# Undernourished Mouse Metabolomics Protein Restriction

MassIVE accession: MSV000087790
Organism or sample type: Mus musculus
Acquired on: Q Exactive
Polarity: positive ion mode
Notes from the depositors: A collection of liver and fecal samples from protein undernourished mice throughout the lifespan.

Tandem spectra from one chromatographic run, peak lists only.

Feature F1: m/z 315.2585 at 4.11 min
55.055 / 120
56.997 / 47
67.056 / 82
69.071 / 312
79.055 / 130
81.071 / 259
83.050 / 70
93.071 / 245
95.087 / 161
97.066 / 190
97.103 / 140
105.042 / 53
107.087 / 94
111.118 / 53
121.103 / 681
139.114 / 600
149.099 / 102
157.125 / 110
185.120 / 107
203.131 / 1000
225.112 / 57
259.194 / 408

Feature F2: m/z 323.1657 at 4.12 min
96.082 / 57
124.078 / 311
136.078 / 550
164.073 / 1000
182.084 / 861

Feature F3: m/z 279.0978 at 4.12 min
57.071 / 70
81.071 / 27
86.098 / 105
92.051 / 42
97.066 / 22
108.046 / 32
115.077 / 21
120.083 / 164
121.030 / 43
123.119 / 35
124.089 / 43
149.026 / 1000
173.054 / 30
201.049 / 176
204.048 / 71
205.088 / 26
206.121 / 22
219.060 / 242
279.098 / 670

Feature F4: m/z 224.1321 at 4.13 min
53.040 / 17
58.066 / 139
60.082 / 103
77.040 / 31
79.055 / 240
91.056 / 214
93.071 / 684
95.051 / 45
97.970 / 15
103.056 / 30
105.046 / 33
113.966 / 45
114.950 / 22
119.051 / 85
121.067 / 226
141.961 / 30
155.977 / 41
156.985 / 23
165.057 / 340
177.960 / 28
200.976 / 22
224.132 / 1000

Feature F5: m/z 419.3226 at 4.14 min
57.071 / 532
71.046 / 25
71.087 / 1000
85.103 / 500
86.097 / 35
98.098 / 28
121.030 / 33
127.150 / 88
149.026 / 824
223.170 / 29
401.796 / 32

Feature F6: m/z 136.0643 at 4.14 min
91.056 / 180
94.066 / 11
101.074 / 10
118.067 / 116
119.037 / 43
119.051 / 23
136.064 / 1000

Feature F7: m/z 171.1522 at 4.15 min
55.055 / 303
69.071 / 64
71.930 / 47
72.046 / 1000
79.056 / 46
83.050 / 31
83.087 / 367
86.098 / 31
89.072 / 769
89.941 / 79
93.071 / 86
100.114 / 52
107.087 / 70
107.952 / 31
111.082 / 270
125.098 / 172
130.969 / 56
148.979 / 169
153.094 / 47
167.078 / 33
171.152 / 857

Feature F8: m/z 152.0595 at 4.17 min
63.022 / 30
88.006 / 58
110.037 / 108
135.032 / 145
152.059 / 1000

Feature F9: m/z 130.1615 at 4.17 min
57.071 / 73
74.025 / 157
74.098 / 84
78.000 / 28
84.046 / 54
84.082 / 46
85.066 / 28
86.098 / 18
87.005 / 135
88.113 / 624
102.093 / 13
113.966 / 24
130.161 / 1000

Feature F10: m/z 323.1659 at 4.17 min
96.082 / 48
122.085 / 24
124.078 / 313
136.078 / 539
164.073 / 1000
182.084 / 809

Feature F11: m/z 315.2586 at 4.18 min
55.056 / 127
57.071 / 57
67.055 / 105
69.071 / 418
79.056 / 217
81.071 / 383
83.050 / 108
93.071 / 312
95.087 / 191
97.067 / 182
97.103 / 263
107.087 / 106
111.118 / 96
119.088 / 63
121.103 / 623
139.114 / 594
149.099 / 70
157.125 / 72
185.120 / 70
203.131 / 1000
259.195 / 387

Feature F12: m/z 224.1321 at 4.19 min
58.066 / 142
60.082 / 76
77.040 / 29
79.056 / 249
91.056 / 176
93.071 / 658
95.051 / 49
96.939 / 20
103.056 / 24
105.047 / 18
113.965 / 35
119.051 / 63
121.067 / 224
126.024 / 16
141.961 / 27
155.977 / 36
156.985 / 19
159.972 / 24
165.057 / 369
177.959 / 29
200.975 / 49
224.132 / 1000
